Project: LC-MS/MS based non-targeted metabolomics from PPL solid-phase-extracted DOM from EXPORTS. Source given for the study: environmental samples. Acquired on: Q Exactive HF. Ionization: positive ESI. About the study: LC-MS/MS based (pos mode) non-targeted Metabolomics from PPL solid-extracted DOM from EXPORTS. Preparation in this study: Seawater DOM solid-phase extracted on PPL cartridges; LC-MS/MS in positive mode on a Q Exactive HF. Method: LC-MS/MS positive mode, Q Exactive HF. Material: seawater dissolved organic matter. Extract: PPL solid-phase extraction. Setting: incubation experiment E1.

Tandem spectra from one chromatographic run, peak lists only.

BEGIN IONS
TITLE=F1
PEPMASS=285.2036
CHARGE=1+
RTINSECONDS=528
285.206 100
267.174 6
234.099 5
197.133 7
183.117 11
171.117 7
157.100 6
74.097 7
END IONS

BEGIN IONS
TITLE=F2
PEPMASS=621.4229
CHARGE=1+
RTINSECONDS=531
185.160 13
183.162 48
147.186 9
74.097 100
END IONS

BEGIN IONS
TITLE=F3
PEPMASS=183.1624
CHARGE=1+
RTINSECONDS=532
159.969 5
131.974 12
118.967 4
113.964 23
74.097 100
57.071 11
END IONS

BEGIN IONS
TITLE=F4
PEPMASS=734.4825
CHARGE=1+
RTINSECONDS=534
484.964 6
394.214 7
227.282 7
219.975 10
219.951 9
185.159 48
183.163 55
147.185 15
74.097 100
END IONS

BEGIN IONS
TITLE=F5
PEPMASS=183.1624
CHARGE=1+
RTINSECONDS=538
159.969 5
131.975 13
118.968 6
113.964 27
81.070 4
74.097 100
72.938 8
57.071 10
56.943 4
END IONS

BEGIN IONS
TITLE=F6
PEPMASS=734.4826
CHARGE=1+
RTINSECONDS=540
699.608 4
693.550 5
565.106 5
303.339 10
185.159 49
183.162 41
147.186 15
74.097 100
66.976 4
END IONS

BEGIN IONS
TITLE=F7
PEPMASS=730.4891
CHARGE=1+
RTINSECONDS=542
303.316 4
292.228 4
216.915 5
216.890 15
185.159 17
183.163 100
147.186 15
74.097 95
END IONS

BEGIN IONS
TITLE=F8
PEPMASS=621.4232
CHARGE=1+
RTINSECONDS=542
185.160 9
183.162 46
147.186 10
74.097 100
END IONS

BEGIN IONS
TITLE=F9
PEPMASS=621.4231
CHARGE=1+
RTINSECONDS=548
185.160 13
183.162 50
147.186 10
74.097 100
END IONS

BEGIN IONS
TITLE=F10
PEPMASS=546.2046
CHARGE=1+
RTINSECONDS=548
546.203 49
344.977 41
293.129 5
126.085 5
114.073 5
91.058 40
74.097 100
73.047 20
68.084 4
57.071 10
END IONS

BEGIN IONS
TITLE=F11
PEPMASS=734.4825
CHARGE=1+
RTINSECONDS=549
480.164 6
228.159 5
185.160 40
183.163 45
147.186 12
85.090 5
74.097 100
END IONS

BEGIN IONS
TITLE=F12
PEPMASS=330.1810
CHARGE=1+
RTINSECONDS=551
300.981 46
294.205 98
189.888 39
106.087 67
88.076 100
74.097 76
70.066 56
END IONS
